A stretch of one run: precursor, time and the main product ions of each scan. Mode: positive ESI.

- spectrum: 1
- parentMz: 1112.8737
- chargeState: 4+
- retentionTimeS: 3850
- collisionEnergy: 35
# m/z (Th)	intensity
591.8815	12
696.2239	7
705.0151	24
1013.5739	27
1051.2979	12
1094.7756	6
1365.1510	12
1408.9752	10
1519.4259	100
1520.0679	60

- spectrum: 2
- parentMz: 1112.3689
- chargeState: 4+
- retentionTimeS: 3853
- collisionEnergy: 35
# m/z (Th)	intensity
591.4603	19
648.2703	52
696.2588	33
704.8993	40
950.6313	47
1012.8052	59
1169.8647	49
1364.0197	22
1518.7191	100
1519.3394	38

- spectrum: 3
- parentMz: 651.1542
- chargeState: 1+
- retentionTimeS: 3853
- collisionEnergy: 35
# m/z (Th)	intensity
271.0967	100
403.2236	2
433.1757	4
475.2269	2
519.1496	58
565.2131	7
632.4175	3
633.3400	3

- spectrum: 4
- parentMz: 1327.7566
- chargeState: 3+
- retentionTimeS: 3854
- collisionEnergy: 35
# m/z (Th)	intensity
1216.6080	18
1222.6038	14
1371.5483	96
1420.6721	42
1421.4908	21
1477.1719	71
1477.8954	48
1618.8226	100
1619.5510	72
1692.7444	15

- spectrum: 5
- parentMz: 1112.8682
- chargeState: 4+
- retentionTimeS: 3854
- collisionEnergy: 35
# m/z (Th)	intensity
648.3533	16
649.0870	7
704.9847	31
1013.6118	15
1364.7400	5
1365.4921	7
1409.0221	5
1518.8455	5
1519.7657	100
1520.6879	9

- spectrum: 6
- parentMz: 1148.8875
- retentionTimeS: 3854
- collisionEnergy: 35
# m/z (Th)	intensity
770.5462	29
827.6648	24
869.5459	25
876.4639	97
877.1727	31
911.9316	54
926.3136	74
944.1283	24
952.7927	63
961.5203	100

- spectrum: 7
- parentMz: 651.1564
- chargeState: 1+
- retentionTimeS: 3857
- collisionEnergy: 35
# m/z (Th)	intensity
271.1123	100
403.2559	2
433.0901	3
475.1599	3
501.1930	2
519.2579	63
565.1387	5
633.4040	3

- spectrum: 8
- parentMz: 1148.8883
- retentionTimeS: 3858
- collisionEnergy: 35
# m/z (Th)	intensity
687.8096	20
763.4354	36
770.5918	69
827.1545	85
862.5441	25
876.7015	100
912.0494	39
926.0852	60
961.5640	80
1047.4572	19

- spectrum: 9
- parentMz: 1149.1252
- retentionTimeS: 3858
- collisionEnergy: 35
# m/z (Th)	intensity
623.4816	27
770.5593	18
827.1271	43
868.2097	17
876.4943	47
877.2828	29
905.0588	23
912.2100	20
926.0396	44
961.7217	100

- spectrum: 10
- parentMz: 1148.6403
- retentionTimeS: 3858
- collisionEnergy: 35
# m/z (Th)	intensity
526.5824	19
748.0182	41
777.5786	22
819.9885	32
876.5320	41
877.2745	19
961.4646	100
996.2905	21
1019.6538	30
1130.7391	47

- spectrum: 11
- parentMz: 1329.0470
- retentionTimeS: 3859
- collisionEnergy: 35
# m/z (Th)	intensity
1010.5256	61
1028.5104	93
1082.3799	54
1129.0583	49
1204.2235	82
1216.9146	100
1217.6189	56
1222.5901	50
1240.4524	94
1241.4114	64

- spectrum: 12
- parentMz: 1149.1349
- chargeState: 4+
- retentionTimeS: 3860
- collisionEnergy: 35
# m/z (Th)	intensity
770.5146	12
827.2152	11
876.5811	27
926.1082	22
961.6741	29
1335.5255	100
1371.0248	58
1420.3925	23
1420.9930	16
1470.0551	16

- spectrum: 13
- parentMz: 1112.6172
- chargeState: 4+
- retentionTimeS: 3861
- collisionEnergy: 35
# m/z (Th)	intensity
592.0099	14
648.4759	13
704.8346	27
859.6729	12
990.0262	6
1013.3103	26
1295.8219	9
1364.7362	7
1409.1227	22
1519.4106	100

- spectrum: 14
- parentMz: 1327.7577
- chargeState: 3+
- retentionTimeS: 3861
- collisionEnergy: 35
# m/z (Th)	intensity
1129.0573	11
1371.5098	42
1372.2231	41
1421.2885	30
1464.0850	12
1477.2938	18
1478.0441	74
1606.0211	12
1619.5714	100
1620.7507	12

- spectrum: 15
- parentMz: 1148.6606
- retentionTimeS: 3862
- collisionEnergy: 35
# m/z (Th)	intensity
695.8942	39
743.1658	19
818.1760	20
876.4591	27
912.6350	37
952.5636	30
961.8901	100
1055.4467	18
1063.8727	20
1102.5455	19

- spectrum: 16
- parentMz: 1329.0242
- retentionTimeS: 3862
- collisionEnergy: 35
# m/z (Th)	intensity
727.3163	48
745.3726	43
1010.5052	54
1028.5161	79
1029.6588	44
1129.2886	72
1217.0803	79
1222.5778	50
1240.5397	100
1241.6306	72

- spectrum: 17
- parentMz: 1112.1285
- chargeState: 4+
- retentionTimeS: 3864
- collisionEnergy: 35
# m/z (Th)	intensity
591.8937	18
639.7734	6
648.4808	6
704.9769	30
1013.3035	16
1051.1754	5
1364.9283	12
1409.0166	14
1519.4349	100
1520.5271	9

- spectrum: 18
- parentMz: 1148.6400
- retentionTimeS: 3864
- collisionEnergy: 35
# m/z (Th)	intensity
506.9851	17
770.5192	19
812.0094	33
827.1943	72
876.7739	100
903.7291	25
912.1548	24
949.4100	16
961.7466	48
1055.3873	20

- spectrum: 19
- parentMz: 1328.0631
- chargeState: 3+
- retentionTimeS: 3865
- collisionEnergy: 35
# m/z (Th)	intensity
1371.1632	28
1371.9656	74
1420.7544	24
1421.4440	32
1464.5140	15
1477.7540	85
1478.4235	30
1606.0476	16
1619.2356	100
1619.9575	48

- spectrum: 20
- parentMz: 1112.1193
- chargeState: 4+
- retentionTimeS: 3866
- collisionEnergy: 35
# m/z (Th)	intensity
648.4286	11
649.0453	5
705.1376	29
859.9294	7
1013.6354	20
1365.0399	14
1408.8984	9
1519.4904	34
1520.1390	100
1576.3795	9

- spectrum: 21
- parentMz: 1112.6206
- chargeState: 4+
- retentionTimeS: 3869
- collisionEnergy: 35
# m/z (Th)	intensity
591.9750	8
639.5611	6
648.4615	8
696.3466	17
705.0153	21
859.5391	5
1013.3253	21
1364.8656	19
1408.8947	5
1519.4094	100

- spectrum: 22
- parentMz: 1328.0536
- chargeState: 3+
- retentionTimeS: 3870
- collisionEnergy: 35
# m/z (Th)	intensity
1371.2598	34
1371.9207	55
1421.2430	34
1477.2020	37
1477.9198	60
1478.5719	15
1605.3688	14
1618.8363	35
1619.6663	100
1693.2610	13

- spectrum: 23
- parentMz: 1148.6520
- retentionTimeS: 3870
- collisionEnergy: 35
# m/z (Th)	intensity
723.5245	34
727.0848	61
770.5530	35
827.1017	100
860.5193	40
876.4795	54
938.1337	46
961.4948	67
995.8745	28
1106.4022	40

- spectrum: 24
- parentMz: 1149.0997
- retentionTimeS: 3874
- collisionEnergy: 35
# m/z (Th)	intensity
623.7255	19
713.8928	27
770.6710	33
827.1096	75
869.7289	14
876.4409	38
877.1572	14
912.1064	22
926.1935	100
961.7682	88

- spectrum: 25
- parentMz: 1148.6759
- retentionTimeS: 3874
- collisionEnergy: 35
# m/z (Th)	intensity
570.6780	51
623.4906	71
686.4854	61
798.5208	66
903.6421	51
905.2203	89
926.3750	87
952.6500	79
961.7810	100
1130.4875	59

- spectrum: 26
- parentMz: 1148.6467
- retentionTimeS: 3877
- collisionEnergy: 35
# m/z (Th)	intensity
771.0036	66
833.4017	62
876.7268	58
917.3481	42
919.4630	52
926.5359	100
961.4252	53
1107.2390	70
1131.1909	34
1137.9722	57

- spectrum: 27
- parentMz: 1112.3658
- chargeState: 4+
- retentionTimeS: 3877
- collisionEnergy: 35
# m/z (Th)	intensity
648.5082	26
696.6826	52
705.4575	33
734.0469	13
798.2460	16
1050.3777	15
1067.5299	10
1079.5585	11
1094.0327	11
1518.5179	100

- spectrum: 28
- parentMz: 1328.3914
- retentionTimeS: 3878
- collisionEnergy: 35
# m/z (Th)	intensity
992.5532	33
1010.6294	38
1028.3737	58
1128.7312	25
1141.6035	31
1204.2711	33
1217.0736	57
1222.6241	43
1240.6987	100
1266.4990	24

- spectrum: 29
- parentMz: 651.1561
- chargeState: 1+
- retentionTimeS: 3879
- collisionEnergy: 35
# m/z (Th)	intensity
271.0511	100
433.0928	5
475.2452	3
519.1331	58
565.1950	5
633.4141	3

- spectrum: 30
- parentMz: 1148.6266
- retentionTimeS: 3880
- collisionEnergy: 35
# m/z (Th)	intensity
683.7204	38
770.4446	97
876.9041	34
897.0557	80
911.9475	40
926.1481	91
961.6976	100
1093.7699	42
1125.7590	67
1130.2170	68

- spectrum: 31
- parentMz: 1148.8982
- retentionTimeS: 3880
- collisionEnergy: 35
# m/z (Th)	intensity
735.1392	22
827.0646	18
869.5393	31
876.6471	51
905.2611	21
926.2950	39
947.4562	19
961.5903	100
962.4595	27
1102.2152	19

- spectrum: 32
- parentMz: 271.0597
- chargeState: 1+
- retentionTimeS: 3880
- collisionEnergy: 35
# m/z (Th)	intensity
119.0245	8
121.0133	11
152.9906	96
203.0576	29
215.2717	10
217.1382	9
225.0356	32
235.1836	12
243.1980	16
253.2037	100

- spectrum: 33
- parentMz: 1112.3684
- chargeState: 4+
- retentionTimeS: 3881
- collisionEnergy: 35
# m/z (Th)	intensity
570.1470	43
660.4269	17
688.0501	31
696.5038	28
799.3475	21
1025.7084	16
1068.9319	27
1254.0612	20
1519.0756	100
1550.9862	23

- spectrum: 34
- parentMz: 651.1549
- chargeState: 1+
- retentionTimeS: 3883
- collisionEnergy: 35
# m/z (Th)	intensity
271.1646	100
403.2161	2
433.1223	5
475.1476	3
519.1584	62
565.1996	4

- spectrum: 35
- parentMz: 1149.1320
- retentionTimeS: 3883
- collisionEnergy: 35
# m/z (Th)	intensity
761.5225	14
770.6189	28
827.1206	59
876.5675	68
877.7202	17
905.2699	14
912.0240	24
917.5271	17
926.2638	79
961.7844	100

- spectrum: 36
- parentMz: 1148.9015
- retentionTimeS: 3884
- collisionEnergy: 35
# m/z (Th)	intensity
714.0390	23
819.9187	19
827.2406	25
869.3364	25
876.5016	58
912.2773	20
926.0432	59
939.4323	20
961.6139	100
962.4214	27

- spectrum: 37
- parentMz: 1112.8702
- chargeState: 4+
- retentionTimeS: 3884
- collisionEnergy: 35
# m/z (Th)	intensity
648.4454	11
705.1301	21
859.6366	4
1013.5378	9
1189.0139	5
1364.9760	11
1409.9302	5
1519.0167	8
1519.8297	100
1576.1276	7

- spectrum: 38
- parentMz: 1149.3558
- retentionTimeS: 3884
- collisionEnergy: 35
# m/z (Th)	intensity
770.5962	32
771.6850	15
827.0006	33
855.5380	12
862.7968	13
867.5905	16
876.7429	47
926.1409	56
961.7692	100
962.5361	18

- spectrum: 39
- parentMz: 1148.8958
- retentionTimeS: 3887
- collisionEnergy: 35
# m/z (Th)	intensity
714.1826	16
761.6577	14
770.6603	19
827.1033	38
827.8772	13
867.6078	23
905.0258	18
917.4126	13
926.2075	58
961.4619	100

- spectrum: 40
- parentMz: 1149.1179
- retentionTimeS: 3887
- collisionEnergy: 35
# m/z (Th)	intensity
761.8409	19
770.5425	35
820.0853	17
827.0867	41
876.6276	91
912.2313	19
925.9712	52
926.7699	25
961.5653	100
962.3357	23

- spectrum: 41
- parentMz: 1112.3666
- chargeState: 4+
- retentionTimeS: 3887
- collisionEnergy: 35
# m/z (Th)	intensity
696.2471	37
705.0856	60
761.1878	45
991.2607	31
1012.9694	100
1050.8245	30
1234.6620	31
1336.1615	38
1408.9156	44
1518.3346	45

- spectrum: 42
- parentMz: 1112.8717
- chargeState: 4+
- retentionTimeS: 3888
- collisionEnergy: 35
# m/z (Th)	intensity
592.2165	6
648.3987	15
695.8745	7
704.9846	27
1013.5260	22
1051.2493	8
1365.0535	16
1408.9568	9
1519.7423	100
1576.1437	6

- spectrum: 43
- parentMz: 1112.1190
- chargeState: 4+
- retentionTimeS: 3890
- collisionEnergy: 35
# m/z (Th)	intensity
592.0962	9
648.5577	19
704.9568	15
705.5652	8
859.8197	7
1013.6433	19
1365.2389	12
1408.9492	8
1519.3339	54
1519.9348	100

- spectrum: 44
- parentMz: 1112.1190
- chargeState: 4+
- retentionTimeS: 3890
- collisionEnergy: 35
# m/z (Th)	intensity
648.2344	10
705.0145	39
859.6680	7
1013.2717	11
1182.7986	7
1364.2131	7
1364.8906	11
1519.3962	100
1575.0883	11
1575.9919	12

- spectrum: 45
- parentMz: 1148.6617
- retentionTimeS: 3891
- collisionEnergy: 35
# m/z (Th)	intensity
648.4860	19
757.2686	13
792.3677	13
797.3136	22
804.8524	21
896.0750	30
925.9110	89
961.6460	100
984.4303	13
1130.6001	20

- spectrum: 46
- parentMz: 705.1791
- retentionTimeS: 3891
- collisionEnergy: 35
# m/z (Th)	intensity
581.8892	29
584.4213	13
589.4643	15
591.6693	17
648.4986	74
672.3058	32
686.4080	52
687.4103	100
690.2519	15
696.7851	15

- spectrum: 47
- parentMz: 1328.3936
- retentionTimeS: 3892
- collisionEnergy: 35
# m/z (Th)	intensity
727.3459	44
992.3555	73
1010.5859	61
1028.5375	96
1128.3274	89
1141.4812	49
1216.5891	57
1217.3434	55
1222.4045	100
1240.6252	60

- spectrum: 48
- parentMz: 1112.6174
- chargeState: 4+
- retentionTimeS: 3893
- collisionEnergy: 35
# m/z (Th)	intensity
535.2233	7
648.5117	16
696.2477	13
704.9115	18
1013.1943	31
1051.1101	7
1364.6315	19
1408.8724	10
1519.3950	100
1520.1161	12

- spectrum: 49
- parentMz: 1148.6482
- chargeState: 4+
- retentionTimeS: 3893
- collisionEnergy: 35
# m/z (Th)	intensity
827.2646	28
876.7614	34
925.9680	20
926.7413	9
961.7085	30
1335.5869	100
1371.0303	44
1420.6996	28
1469.9347	14
1526.6730	11

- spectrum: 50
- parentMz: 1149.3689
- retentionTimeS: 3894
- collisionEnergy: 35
# m/z (Th)	intensity
770.6930	19
771.4297	11
819.9867	13
827.1329	43
827.9170	10
876.7869	43
912.2405	14
926.3560	48
939.3436	13
961.7076	100

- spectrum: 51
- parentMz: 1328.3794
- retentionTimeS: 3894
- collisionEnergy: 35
# m/z (Th)	intensity
745.5825	61
1010.5641	88
1028.5768	93
1082.2000	100
1129.1191	53
1141.3757	85
1216.8625	100
1222.6741	47
1240.5144	98
1266.0508	45

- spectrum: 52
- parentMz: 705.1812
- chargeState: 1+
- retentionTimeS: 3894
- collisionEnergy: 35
# m/z (Th)	intensity
271.0285	20
543.3856	21
618.3795	21
635.9937	28
657.3388	20
659.6014	20
661.2977	28
669.5298	29
686.8962	100
687.5831	21

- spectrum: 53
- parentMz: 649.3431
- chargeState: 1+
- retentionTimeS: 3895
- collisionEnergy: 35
# m/z (Th)	intensity
407.2521	12
591.8830	15
603.1064	20
605.2576	11
613.1507	11
616.3787	29
617.2204	11
631.1349	100
632.1431	13
637.9441	12

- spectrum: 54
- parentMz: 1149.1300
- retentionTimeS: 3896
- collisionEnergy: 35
# m/z (Th)	intensity
770.7837	35
827.2524	39
867.8622	29
876.4796	98
905.1067	30
912.1718	22
926.0046	32
926.8699	22
961.5231	100
962.2195	65

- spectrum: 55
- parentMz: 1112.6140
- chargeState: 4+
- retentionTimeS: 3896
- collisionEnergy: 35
# m/z (Th)	intensity
648.4868	16
682.2288	7
705.2739	19
859.4619	8
1013.3184	23
1364.9374	25
1409.0096	7
1518.7238	21
1519.6177	100
1576.2361	8

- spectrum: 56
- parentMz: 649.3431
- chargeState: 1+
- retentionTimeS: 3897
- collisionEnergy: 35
# m/z (Th)	intensity
271.1808	42
399.4616	21
497.8583	19
509.7106	21
536.3217	19
602.2910	24
618.5204	34
631.3787	49
632.4965	100
640.9111	33

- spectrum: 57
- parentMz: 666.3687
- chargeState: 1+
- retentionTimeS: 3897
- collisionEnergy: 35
# m/z (Th)	intensity
232.8266	28
469.3609	39
482.3922	34
536.4428	29
622.3677	65
631.2823	47
632.2446	37
647.4184	44
648.2692	100
648.9330	52

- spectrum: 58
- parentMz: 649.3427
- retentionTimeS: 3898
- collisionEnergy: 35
# m/z (Th)	intensity
329.1157	22
400.7936	22
487.1899	23
591.0283	27
592.0864	34
605.5566	39
617.3190	32
622.1848	22
630.9726	97
631.6015	100

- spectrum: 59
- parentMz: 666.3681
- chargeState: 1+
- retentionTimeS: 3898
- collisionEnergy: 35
# m/z (Th)	intensity
233.2729	16
469.3184	37
486.7571	16
523.2435	22
525.5936	18
528.4606	16
631.3551	43
633.7277	26
648.0172	100
655.6735	15

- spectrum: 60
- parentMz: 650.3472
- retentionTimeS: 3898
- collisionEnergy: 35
# m/z (Th)	intensity
271.1678	25
407.4431	28
568.4289	25
593.0161	28
604.1855	37
606.4359	27
618.1782	21
623.5819	41
631.3078	66
632.4459	100

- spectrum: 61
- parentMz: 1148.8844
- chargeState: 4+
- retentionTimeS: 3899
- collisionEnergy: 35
# m/z (Th)	intensity
770.4159	17
827.0706	21
876.7095	32
926.1895	40
961.7887	31
1335.5667	100
1370.9601	58
1420.6517	36
1470.2063	33
1526.4078	14

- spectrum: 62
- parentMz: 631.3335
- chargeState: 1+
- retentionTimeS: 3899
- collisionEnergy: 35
# m/z (Th)	intensity
215.2434	22
233.1940	19
307.2468	58
341.3145	23
349.3740	29
415.3636	54
433.3930	45
451.3647	100
469.4089	31
613.2560	33

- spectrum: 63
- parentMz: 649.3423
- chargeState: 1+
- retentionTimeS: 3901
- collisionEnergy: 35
# m/z (Th)	intensity
271.0101	36
542.4043	19
589.0633	33
591.6525	22
603.1674	26
604.7596	19
605.6448	33
617.4996	22
631.5252	100
634.1950	23

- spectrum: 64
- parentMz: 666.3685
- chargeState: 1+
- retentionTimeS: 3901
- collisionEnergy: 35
# m/z (Th)	intensity
324.8551	35
469.4446	93
503.6073	49
520.7313	36
631.3840	100
634.3974	36
647.6419	83
648.4926	99
649.7917	40
656.9615	48

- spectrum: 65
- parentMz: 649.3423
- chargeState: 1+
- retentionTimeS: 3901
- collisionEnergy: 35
# m/z (Th)	intensity
271.3096	29
344.9363	12
519.3663	12
543.2534	13
586.3413	14
593.4283	19
617.4702	18
618.2533	12
631.6709	28
632.4572	100

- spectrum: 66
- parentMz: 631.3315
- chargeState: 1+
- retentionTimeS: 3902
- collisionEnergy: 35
# m/z (Th)	intensity
215.2574	25
307.2624	59
323.2079	20
341.2443	23
349.3590	22
391.2664	24
415.3592	80
433.3444	58
451.3373	100
469.3402	24

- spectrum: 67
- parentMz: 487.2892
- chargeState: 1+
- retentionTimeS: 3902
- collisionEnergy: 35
# m/z (Th)	intensity
282.7128	13
295.0841	13
344.2159	16
360.2103	13
391.4158	13
423.1967	11
443.3138	16
445.8871	11
451.2208	14
469.3708	100

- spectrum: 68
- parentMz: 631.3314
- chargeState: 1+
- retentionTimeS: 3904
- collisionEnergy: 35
# m/z (Th)	intensity
215.1606	22
307.3321	64
323.2684	22
341.3762	29
349.2749	29
391.2133	20
415.3234	71
433.3010	58
451.3580	100
469.3851	29

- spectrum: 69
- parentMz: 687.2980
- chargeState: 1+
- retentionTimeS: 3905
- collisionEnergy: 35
# m/z (Th)	intensity
261.1632	12
321.0048	15
455.1761	100
463.3418	13
525.1904	22
598.4324	13
623.2355	16
627.0983	17
668.5637	58
669.3818	23

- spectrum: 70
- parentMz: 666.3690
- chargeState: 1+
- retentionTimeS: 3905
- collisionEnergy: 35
# m/z (Th)	intensity
287.1769	21
535.1697	44
581.1300	31
591.1923	27
607.4653	21
615.5377	32
635.3190	94
648.7999	42
649.4799	100
650.1457	27

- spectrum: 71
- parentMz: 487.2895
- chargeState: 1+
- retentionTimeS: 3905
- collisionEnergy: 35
# m/z (Th)	intensity
213.1869	9
344.2151	10
391.4605	10
433.3629	10
445.8607	19
451.4472	11
465.2801	9
469.3172	100
470.1129	9
478.6794	10

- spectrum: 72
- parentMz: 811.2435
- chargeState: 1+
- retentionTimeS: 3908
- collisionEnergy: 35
# m/z (Th)	intensity
271.0427	71
433.2026	10
475.1692	4
519.1394	100
563.3422	6
725.1201	3

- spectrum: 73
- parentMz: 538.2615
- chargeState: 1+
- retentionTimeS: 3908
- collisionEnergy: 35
# m/z (Th)	intensity
356.3027	9
374.2170	100
392.1910	4
520.2802	3

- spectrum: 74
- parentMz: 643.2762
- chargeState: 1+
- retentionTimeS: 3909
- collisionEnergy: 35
# m/z (Th)	intensity
325.1478	2
490.2004	4
610.6917	11
611.3197	100

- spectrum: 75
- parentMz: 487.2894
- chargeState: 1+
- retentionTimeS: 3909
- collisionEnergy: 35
# m/z (Th)	intensity
237.2464	15
295.1194	18
344.4099	24
391.3046	20
395.3489	20
409.3985	17
445.5421	16
451.2434	24
468.7299	36
469.4474	100

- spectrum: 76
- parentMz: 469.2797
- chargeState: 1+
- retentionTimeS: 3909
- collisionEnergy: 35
# m/z (Th)	intensity
173.0811	12
213.1618	14
215.2271	27
233.2071	14
307.2805	100
323.1442	13
341.2524	13
415.2733	30
433.3236	26
451.3803	44

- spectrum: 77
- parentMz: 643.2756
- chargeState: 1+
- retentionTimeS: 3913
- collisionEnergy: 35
# m/z (Th)	intensity
325.2263	2
490.3149	3
611.2834	100

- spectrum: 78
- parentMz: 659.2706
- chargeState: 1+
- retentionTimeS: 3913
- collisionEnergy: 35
# m/z (Th)	intensity
303.1118	3
494.3035	3
583.4085	12
599.4617	3
627.2714	100
641.2766	5

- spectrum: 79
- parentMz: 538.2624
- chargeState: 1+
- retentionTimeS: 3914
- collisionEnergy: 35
# m/z (Th)	intensity
328.2562	2
356.2312	8
374.2452	100
392.1833	3
506.2934	2
520.4163	3

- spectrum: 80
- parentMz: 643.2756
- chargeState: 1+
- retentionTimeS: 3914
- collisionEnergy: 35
# m/z (Th)	intensity
478.2604	2
490.3071	3
611.3304	100
612.3837	35

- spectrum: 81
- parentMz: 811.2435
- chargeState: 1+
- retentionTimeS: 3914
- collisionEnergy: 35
# m/z (Th)	intensity
271.1149	73
433.1312	8
475.2441	3
501.2035	3
519.1467	100
563.2126	9
725.1723	3
793.3314	4

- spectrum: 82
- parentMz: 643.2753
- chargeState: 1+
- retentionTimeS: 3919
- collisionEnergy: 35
# m/z (Th)	intensity
490.2466	4
611.2784	100

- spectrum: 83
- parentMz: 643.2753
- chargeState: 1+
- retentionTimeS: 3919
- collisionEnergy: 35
# m/z (Th)	intensity
325.1471	2
490.2510	3
611.3093	100
612.2961	33

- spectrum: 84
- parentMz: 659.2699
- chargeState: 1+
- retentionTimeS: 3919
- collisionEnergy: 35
# m/z (Th)	intensity
303.1325	3
494.2812	3
583.3717	12
599.4837	4
627.2345	100
641.3251	4

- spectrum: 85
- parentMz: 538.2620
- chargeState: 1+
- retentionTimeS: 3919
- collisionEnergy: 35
# m/z (Th)	intensity
269.1093	2
356.2558	8
374.2357	100
392.3123	4
506.2377	4
520.3234	3

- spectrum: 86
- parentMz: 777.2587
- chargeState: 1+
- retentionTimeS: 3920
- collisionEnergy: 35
# m/z (Th)	intensity
271.0485	100
313.1240	3
433.1293	7
475.2106	5
501.1597	2
519.1653	76
529.3421	5
691.1363	6
759.3720	4

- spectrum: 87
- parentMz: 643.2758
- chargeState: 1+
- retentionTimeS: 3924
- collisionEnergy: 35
# m/z (Th)	intensity
325.1599	2
478.2015	3
490.1581	3
611.3093	100
612.2880	35

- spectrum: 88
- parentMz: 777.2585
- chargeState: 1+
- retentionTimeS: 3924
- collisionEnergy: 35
# m/z (Th)	intensity
271.0934	100
313.1226	3
433.1841	4
475.2751	5
501.0809	3
519.2009	69
529.3097	4
691.2313	7

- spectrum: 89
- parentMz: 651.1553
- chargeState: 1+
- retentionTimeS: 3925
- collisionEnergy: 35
# m/z (Th)	intensity
271.0697	100
403.1525	2
433.1281	6
475.1342	4
501.3038	3
519.2142	65
565.1841	8
632.7778	3

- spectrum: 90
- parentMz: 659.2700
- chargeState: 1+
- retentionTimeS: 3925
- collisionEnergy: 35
# m/z (Th)	intensity
303.1868	4
494.3278	3
583.4373	5
584.3742	11
600.3870	3
627.3237	49
628.2515	100
641.4037	3
642.3958	6

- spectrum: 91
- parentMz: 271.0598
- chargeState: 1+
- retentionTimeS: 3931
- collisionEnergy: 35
# m/z (Th)	intensity
153.0039	84
154.0573	8
203.1273	13
211.1558	10
215.0532	11
225.1316	14
229.0763	23
235.0376	8
243.2041	22
253.2343	100

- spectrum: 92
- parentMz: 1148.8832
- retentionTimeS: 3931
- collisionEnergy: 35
# m/z (Th)	intensity
826.9053	100
848.5236	63
876.2603	37
877.1235	74
897.0177	50
905.0979	56
926.0448	88
952.8171	41
961.6107	96
1130.7101	38

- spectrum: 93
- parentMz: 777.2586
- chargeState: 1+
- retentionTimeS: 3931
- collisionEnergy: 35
# m/z (Th)	intensity
271.0612	100
313.1720	3
433.0905	6
475.0781	3
519.1764	60
529.2582	5
691.1186	6
758.9045	3

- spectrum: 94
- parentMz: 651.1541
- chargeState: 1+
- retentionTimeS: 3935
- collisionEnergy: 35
# m/z (Th)	intensity
271.0546	100
403.1819	2
433.1828	6
475.2226	4
501.1951	2
519.1415	59
565.1971	6
633.3497	2

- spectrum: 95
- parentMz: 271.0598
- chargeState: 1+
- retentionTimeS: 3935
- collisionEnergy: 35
# m/z (Th)	intensity
120.8617	7
145.1459	18
152.9234	61
203.1571	20
211.1516	9
215.0577	10
225.1112	28
229.1655	26
243.0759	33
253.1697	100

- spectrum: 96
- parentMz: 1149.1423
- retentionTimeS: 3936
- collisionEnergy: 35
# m/z (Th)	intensity
770.8394	31
827.0317	56
855.5327	16
861.6215	16
876.5046	76
905.6383	18
912.1890	31
926.2910	61
961.7482	100
1138.3313	16

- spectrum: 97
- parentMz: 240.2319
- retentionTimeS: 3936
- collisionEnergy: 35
# m/z (Th)	intensity
80.9658	18
83.0400	18
85.0322	7
95.0472	62
97.0110	7
108.9433	83
123.0923	17
165.0115	10
183.0364	100
222.0857	6

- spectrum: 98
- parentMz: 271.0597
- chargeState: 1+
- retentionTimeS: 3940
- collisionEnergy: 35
# m/z (Th)	intensity
153.0569	100
157.1048	7
173.1334	7
202.9519	15
211.1807	12
225.0300	22
228.9946	32
229.9091	14
243.2618	21
253.2582	80

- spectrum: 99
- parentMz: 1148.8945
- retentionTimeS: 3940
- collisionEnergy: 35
# m/z (Th)	intensity
714.0543	45
770.9734	37
827.1139	38
868.2783	31
876.2802	71
904.8512	47
952.5648	31
961.4807	100
962.1189	34
1139.3658	34

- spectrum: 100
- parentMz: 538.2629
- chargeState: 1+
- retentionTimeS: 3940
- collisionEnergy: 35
# m/z (Th)	intensity
251.1997	2
356.2314	11
374.1951	100
392.3458	4
520.2771	3

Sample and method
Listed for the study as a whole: Petroselinum crispum, blank sample
MS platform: LTQ-FT (Thermo Fisher Scientific)
This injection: cultivar: Paramount; tissue: shoot; treatment: cultivation shelf grown, 34S labeled; organism: Petroselinum crispum
Project: LC-MS analysis of parsley
